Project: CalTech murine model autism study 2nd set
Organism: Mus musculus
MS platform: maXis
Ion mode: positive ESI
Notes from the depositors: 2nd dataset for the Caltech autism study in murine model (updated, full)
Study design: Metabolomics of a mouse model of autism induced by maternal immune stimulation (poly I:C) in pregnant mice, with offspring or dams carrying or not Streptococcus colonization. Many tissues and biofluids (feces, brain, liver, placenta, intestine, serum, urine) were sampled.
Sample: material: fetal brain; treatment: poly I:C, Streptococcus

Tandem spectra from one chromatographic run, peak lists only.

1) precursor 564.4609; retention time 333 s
564.467,100 562.442,7 561.411,4 561.323,5 543.763,4 532.916,4 519.300,3 518.395,4 494.741,4 469.154,5 458.024,4 447.127,3 430.215,5 416.848,3 415.705,4 393.306,4 382.257,3 379.439,3 366.058,3 321.212,9 317.109,5 308.359,4 307.093,3 288.291,4 279.056,3 270.280,17 265.146,4 240.007,4 228.957,3 199.094,3 197.033,3 184.933,3 183.116,4 147.117,3 129.044,4 119.087,3

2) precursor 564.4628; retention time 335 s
564.464,100 562.877,6 562.453,8 523.266,8 517.745,9 509.992,7 500.901,7 500.386,6 488.995,6 471.568,7 407.783,10 387.293,10 372.220,7 359.187,10 356.850,7 321.206,14 285.288,8 276.993,10 271.290,6 271.102,7 270.304,10 270.283,8 268.959,7 239.050,7 209.077,6 201.103,10 194.994,8 184.078,6 176.962,8 175.114,10 137.094,6 134.098,6 133.064,9 133.045,6 120.848,8 88.076,9

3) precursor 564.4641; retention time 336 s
564.465,100 562.347,6 543.148,7 541.193,7 526.265,6 520.699,6 520.141,6 518.247,6 514.256,6 494.790,6 478.341,5 463.313,7 461.095,7 450.224,7 430.236,7 422.063,7 367.215,7 359.838,7 348.939,7 321.211,14 314.046,6 309.005,7 284.294,5 271.281,5 270.281,11 265.163,6 247.942,6 209.081,6 197.056,7 184.077,13 133.065,8 129.064,12 105.064,6 95.085,6 88.074,6 87.099,6

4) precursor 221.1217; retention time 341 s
221.121,100 216.973,9 199.046,13 195.011,6 185.038,15 183.018,9 173.991,6 149.013,11 147.115,7 143.090,7 131.004,11 123.040,9

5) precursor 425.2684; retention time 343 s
425.270,100 423.383,7 423.199,8 419.262,7 411.412,18 409.195,9 408.271,12 407.254,7 404.764,11 402.212,15 389.256,10 380.713,8 369.306,8 359.190,14 349.224,12 338.985,10 330.666,11 314.273,8 313.265,7 312.992,10 295.071,8 287.916,10 283.199,7 267.279,8 259.050,10 256.000,12 235.863,10 214.104,12 209.051,7 186.996,9 169.034,7 166.909,8 156.009,8 147.074,9 129.036,11 85.030,12

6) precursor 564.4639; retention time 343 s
564.463,100 562.438,3 561.316,1 546.458,2 541.892,1 539.520,1 524.975,2 522.227,1 513.707,1 506.226,1 481.132,1 477.005,1 466.489,1 457.138,2 454.176,1 423.336,2 416.180,1 411.799,2 411.722,1 402.777,1 399.142,1 391.144,1 361.204,1 321.207,7 311.957,1 279.160,1 271.286,4 270.283,23 269.063,2 266.147,2 253.037,2 239.152,1 221.134,2 176.105,1 137.096,1 78.072,1

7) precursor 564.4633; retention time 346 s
564.463,100 562.463,3 561.323,3 546.462,5 526.609,2 512.009,2 511.027,2 506.478,3 491.098,3 478.330,2 477.142,2 431.092,2 412.282,3 382.264,2 372.198,2 347.653,2 343.200,4 332.214,2 321.208,10 316.078,2 313.182,3 271.283,4 270.283,29 265.139,4 247.026,3 221.114,2 220.181,2 219.178,2 184.074,4 183.046,2 175.113,7 159.074,2 142.061,2 139.111,2 127.030,3 114.091,2

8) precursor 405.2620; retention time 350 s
405.262,100 403.754,9 403.275,5 403.176,2 381.112,2 376.805,2 368.226,2 361.206,2 360.967,2 356.178,2 347.693,3 344.196,3 343.197,3 324.960,3 319.888,3 318.182,2 306.288,2 270.915,2 265.978,2 264.975,2 242.989,2 242.074,2 240.100,2 231.100,2 222.019,2 215.101,2 190.964,3 184.077,2 169.029,2 161.008,3 154.943,2 153.006,2 141.999,2 136.936,3 126.010,2 118.922,2

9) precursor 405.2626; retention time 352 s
405.263,100 403.755,13 395.218,3 380.933,4 378.071,2 377.198,3 370.132,3 367.186,2 362.221,3 354.676,2 344.187,3 343.351,3 343.204,4 343.177,3 338.985,2 327.190,5 322.986,3 319.177,2 313.724,3 312.985,2 290.936,2 290.197,2 290.041,3 285.214,6 248.147,4 228.983,4 221.164,2 219.209,3 200.993,4 197.143,4 169.021,3 161.131,2 158.089,3 148.056,3 136.932,4 113.039,3

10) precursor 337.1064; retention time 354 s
337.106,100 335.317,6 335.186,6 335.028,13 325.220,13 323.697,8 316.962,13 312.964,11 311.687,10 299.048,15 295.219,6 278.154,8 277.877,5 264.212,11 262.168,10 231.058,15 219.110,7 218.128,10 210.033,10 209.945,9 201.015,11 197.022,7 196.029,24 191.013,8 181.991,8 167.062,11 167.018,7 107.085,10 85.102,24

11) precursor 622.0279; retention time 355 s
622.025,100 619.437,7 619.386,5 600.685,5 584.618,6 578.292,7 567.734,5 501.708,5 494.007,7 490.229,5 483.307,7 477.985,6 454.217,7 454.054,6 426.289,6 415.956,5 393.978,6 392.787,5 366.942,6 364.423,6 354.925,6 348.310,8 333.950,6 324.658,5 305.071,6 276.993,5 267.939,5 265.944,7 264.269,9 263.949,5 257.091,6 248.913,11 244.933,5 242.298,6 204.976,5 180.112,6

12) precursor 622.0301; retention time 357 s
622.032,100 619.482,7 619.361,7 617.348,4 573.782,4 558.018,8 545.344,4 544.406,5 541.251,3 540.001,15 520.211,3 494.133,4 479.002,4 478.013,4 475.989,5 475.105,6 437.288,4 408.977,5 393.970,7 373.951,4 349.959,5 346.091,4 339.023,3 333.099,4 331.961,3 329.953,3 322.278,4 274.091,5 247.932,3 246.912,3 231.077,5 219.150,6 189.946,3 184.079,5 146.857,5 116.016,3

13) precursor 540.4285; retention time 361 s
540.427,100 516.897,2 481.365,3 450.307,2 423.782,2 423.285,2 411.949,2 397.352,3 354.166,3 316.282,3 301.295,2 297.165,4 276.260,2 271.283,14 270.285,52 267.168,2 246.850,2 197.083,13 184.072,5 169.089,13 141.128,2 133.101,2 125.086,2

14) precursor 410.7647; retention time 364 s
410.766,73 408.275,12 408.049,16 399.766,13 390.752,19 381.752,29 368.096,13 362.210,23 361.204,50 352.822,13 344.195,20 343.199,100 335.190,14 331.214,14 297.149,18 281.070,12 279.224,13 276.923,11 238.175,16 237.119,12 231.075,14 222.046,11 216.980,15 201.934,13 198.968,12 182.059,12 173.136,13 163.015,26 143.014,14 136.934,11 126.982,12 125.002,17 124.970,16 124.003,12 119.073,14 86.097,16

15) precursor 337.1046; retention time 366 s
337.109,100 323.653,7 321.292,11 315.302,13 308.840,13 307.017,13 306.157,17 303.101,14 299.159,7 294.898,11 291.024,15 278.267,8 264.930,10 197.031,8 185.079,14 185.039,9 180.022,11 174.092,10 111.115,11 93.069,10

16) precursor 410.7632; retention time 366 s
410.759,45 408.756,9 408.381,7 394.230,10 387.274,7 372.750,17 371.268,7 362.206,16 361.206,29 361.172,7 349.230,10 344.203,32 343.195,100 333.251,8 331.217,18 298.821,7 295.272,7 283.087,8 278.984,10 275.851,8 264.977,8 256.019,7 237.041,7 235.135,8 229.074,9 211.066,9 203.063,7 195.068,7 190.170,8 184.078,9 167.076,9 163.016,24 154.943,7 137.008,8 125.003,16 86.097,21

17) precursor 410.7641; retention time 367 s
410.767,78 409.046,8 403.338,7 390.785,12 381.747,14 373.930,10 372.772,7 371.279,7 366.290,8 364.234,7 361.206,35 361.131,9 359.177,11 349.273,8 345.208,10 344.183,16 343.196,100 340.873,8 336.197,6 331.215,27 327.190,9 305.212,8 302.130,8 278.020,6 266.251,7 251.123,11 245.026,7 207.924,7 204.059,10 201.985,14 187.148,8 177.167,8 151.046,7 147.067,10 107.079,6 81.067,8

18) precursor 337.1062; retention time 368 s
337.105,100 335.227,8 335.165,6 335.144,6 319.314,6 305.012,9 290.839,7 267.012,9 261.256,6 254.872,8 250.035,6 243.035,6 239.128,6 235.090,8 211.041,10 174.091,8 143.042,9 131.161,10 121.087,8

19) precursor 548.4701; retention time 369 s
548.468,100 546.453,4 528.503,3 526.633,3 519.975,3 503.029,3 502.728,3 483.834,3 478.335,4 478.227,4 471.293,3 459.307,3 422.732,5 420.797,3 411.259,4 410.764,6 366.267,3 353.066,3 297.181,3 292.102,3 288.286,2 282.111,2 270.285,18 270.246,3 239.053,3 237.938,3 226.259,3 219.176,25 219.090,3 203.147,10 188.951,2 184.083,5 165.989,3 156.044,4 119.086,4 109.070,3

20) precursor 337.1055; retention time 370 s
337.102,100 335.220,8 333.999,9 332.217,5 331.237,12 324.194,10 308.712,14 304.186,9 289.108,10 266.714,9 262.923,8 249.226,13 244.094,12 243.210,7 235.169,19 228.969,13 218.023,10 216.030,12 200.893,12 186.992,10 183.002,10 163.079,12

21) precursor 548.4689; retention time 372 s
548.466,100 546.462,4 288.290,3 271.285,3 271.251,3 270.280,43 220.182,3 219.178,33 203.140,5 87.043,2

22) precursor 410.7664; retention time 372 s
410.765,100 408.325,8 381.779,12 372.751,10 364.688,8 363.226,10 362.243,8 362.202,12 361.203,86 349.205,15 347.185,17 345.203,11 344.813,8 344.190,11 343.193,90 333.112,8 331.213,26 313.208,14 301.155,8 295.198,8 279.127,8 268.101,8 265.122,10 260.100,13 247.122,10 227.107,9 222.090,10 207.068,8 198.989,9 198.966,11 181.100,8 165.055,8 162.944,10 161.083,7 124.997,12 86.097,7

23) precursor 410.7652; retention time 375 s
410.771,100 408.273,14 396.260,11 388.905,9 384.194,12 381.729,11 381.286,11 377.390,11 372.752,19 372.271,14 371.265,22 362.280,11 362.211,21 361.207,82 357.249,15 354.053,16 344.199,39 343.192,76 339.216,14 310.312,11 303.148,18 283.262,19 283.147,12 282.137,13 276.851,11 270.849,10 231.068,10 229.069,16 221.007,11 197.085,12 189.034,10 180.093,12 163.019,12 144.999,12 95.082,10 88.040,13

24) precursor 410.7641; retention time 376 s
410.762,43 408.972,6 408.764,6 390.770,10 381.757,20 368.169,6 363.193,7 361.208,100 349.071,8 346.652,12 344.201,19 343.194,91 339.095,7 338.099,10 331.220,14 312.184,6 303.186,12 287.995,8 255.159,6 247.139,7 218.035,9 215.959,7 211.064,10 211.047,8 202.999,7 201.004,10 184.077,17 183.954,9 170.190,11 169.161,6 161.136,7 152.001,6 150.054,8 125.002,25 86.100,10 74.930,8

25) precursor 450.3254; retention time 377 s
450.325,100 419.215,3 404.257,4 403.754,4 198.045,5 198.010,3 180.036,3 138.023,58

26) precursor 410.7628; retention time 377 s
410.767,45 408.388,11 408.291,7 408.257,7 402.769,7 390.749,8 384.235,11 382.250,9 381.757,7 372.307,9 372.229,11 361.206,37 361.109,7 352.708,7 344.049,7 343.194,100 331.217,11 331.181,7 331.140,7 313.215,7 311.188,10 305.198,8 303.182,11 289.187,7 247.100,8 203.078,7 202.053,8 189.009,11 184.077,8 181.028,7 163.015,9 156.123,7 136.931,7 124.990,7 123.115,7 86.096,9

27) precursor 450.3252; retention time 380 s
450.324,100 448.388,3 448.299,6 447.791,6 433.888,4 432.281,3 430.772,3 421.232,4 418.789,4 404.268,6 404.234,5 400.010,4 391.224,3 390.225,4 389.982,3 372.687,4 369.189,4 362.298,4 361.343,5 361.206,8 346.994,4 345.752,4 343.202,3 333.224,3 313.272,3 308.184,4 265.265,3 217.123,3 198.047,16 180.020,3 140.070,3 138.023,72 137.999,4 120.918,3 120.030,4 97.012,4

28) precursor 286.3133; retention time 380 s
286.311,100 269.211,7 267.241,18 264.764,10 249.146,9 248.119,11 223.076,14 222.908,6 194.982,10 175.975,10 165.008,7 152.988,10 90.979,8 85.099,10 83.085,7

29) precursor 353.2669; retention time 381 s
353.268,100 351.265,6 349.316,11 338.356,4 335.302,4 332.718,4 332.304,3 331.305,9 331.273,3 331.219,7 329.157,3 315.181,2 293.210,2 268.301,3 265.281,2 250.105,3 232.148,4 231.199,3 227.977,4 215.038,5 212.134,5 192.911,4 191.002,2 184.077,4 174.030,3 146.886,3 145.105,3 145.014,1 111.115,3 103.077,3 90.054,6 81.067,4 77.005,3

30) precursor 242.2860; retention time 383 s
242.289,100 220.053,3 218.155,8 200.205,5 200.110,6 85.103,10

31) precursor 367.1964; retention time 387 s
367.196,100 365.265,10 365.179,3 365.138,5 357.374,4 342.170,3 329.247,5 319.234,2 311.296,28 310.097,3 301.249,4 277.119,3 273.118,2 269.104,3 268.101,2 267.090,4 249.087,9 231.045,2 223.156,3 209.081,2 199.150,2 197.055,3 195.072,3 190.132,3 184.071,4 167.039,5 163.046,3 151.044,3 151.006,3 136.874,8 132.100,4 123.012,3 119.079,5 97.068,4

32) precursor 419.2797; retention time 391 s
419.276,100 416.762,3 390.765,4 389.255,3 383.209,5 382.447,5 382.249,7 381.746,9 377.218,3 373.210,5 372.761,3 363.164,4 361.151,3 331.212,11 320.075,4 313.201,4 313.179,4 311.317,3 303.183,4 297.011,3 295.240,4 285.174,3 273.016,4 260.003,3 238.085,3 205.080,4 191.007,3 184.084,3 180.932,3 174.983,3 153.029,3 141.028,4 140.984,3 140.073,3 86.084,3 81.070,3

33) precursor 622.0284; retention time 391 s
622.029,100 620.407,6 619.442,13 619.392,5 619.352,6 608.854,6 576.816,8 558.032,7 540.024,6 531.878,5 517.608,7 478.336,8 477.980,11 459.286,5 457.715,7 456.758,5 456.000,10 450.251,5 449.187,6 371.255,5 368.202,5 351.966,7 343.190,7 321.203,5 297.117,6 285.952,6 274.094,7 267.948,6 265.280,5 247.942,5 212.916,5 184.061,12 140.067,5 124.999,9 121.029,6 86.097,5

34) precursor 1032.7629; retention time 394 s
730.528,7 729.525,40 728.522,100 670.454,6 669.446,12 545.452,6 523.473,10 146.983,10

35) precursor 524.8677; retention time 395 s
522.602,8 522.351,8 480.353,8 479.335,24 478.326,35 452.206,8 451.300,15 450.298,54 403.771,9 393.259,8 391.229,9 390.765,33 382.770,23 382.258,40 381.753,100 375.812,10 373.256,18 372.959,12 372.750,56 370.709,7 370.200,8 361.212,9 343.195,18 332.221,17 331.218,54 325.200,7 313.213,57 304.196,11 303.187,73 295.202,14 285.181,31 285.144,12 163.019,18 159.042,9 125.003,14 86.099,8

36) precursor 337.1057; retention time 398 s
337.108,100 323.133,12 317.226,14 308.901,8 307.036,15 297.015,7 282.317,10 227.033,8 217.040,8 213.026,22 191.022,6 186.121,5 148.902,12 142.065,7 128.013,13 99.115,8

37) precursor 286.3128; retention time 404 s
286.315,100 284.299,8 268.270,21 256.154,14 255.136,8 246.993,10 241.189,15 233.853,7 221.928,12 216.149,9 212.988,8 203.054,9 161.134,11 140.068,7 100.074,9 99.114,11

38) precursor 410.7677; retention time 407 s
410.764,83 391.263,8 385.984,8 385.759,14 382.251,8 381.753,16 381.204,7 373.284,9 372.953,8 371.186,8 367.394,10 363.223,9 363.188,7 361.867,7 361.205,64 347.214,12 344.196,11 343.200,100 331.220,17 330.200,8 317.213,8 313.204,13 312.127,7 304.203,8 303.190,12 283.270,12 245.985,8 241.076,13 220.218,8 211.068,6 189.030,6 163.017,16 125.000,11 87.046,9 86.095,31 81.069,7

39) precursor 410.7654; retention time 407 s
410.762,70 409.254,6 408.182,5 395.757,13 395.269,5 394.759,8 389.233,5 387.270,5 384.223,5 381.752,21 372.751,8 362.208,8 361.205,66 361.142,8 359.227,5 347.185,7 344.198,8 343.195,100 343.117,6 337.204,7 331.218,10 313.208,9 283.264,6 269.107,5 267.287,5 254.155,6 253.720,6 250.147,5 184.907,6 169.052,5 163.017,14 125.001,13 123.066,8 104.110,10 87.091,5 86.094,13

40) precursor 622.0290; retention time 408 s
622.031,100 602.328,4 589.994,5 589.147,6 587.695,6 558.020,5 553.882,4 540.011,13 539.971,6 525.251,4 523.179,6 504.306,4 495.270,6 475.998,11 472.739,4 435.259,4 411.280,4 374.113,4 343.314,5 333.084,4 331.958,14 325.181,5 301.004,7 294.941,4 285.130,4 248.913,7 246.926,7 243.939,6 241.113,4 229.916,5 184.087,7 175.986,5 164.020,4 127.035,4 104.107,4 97.101,4
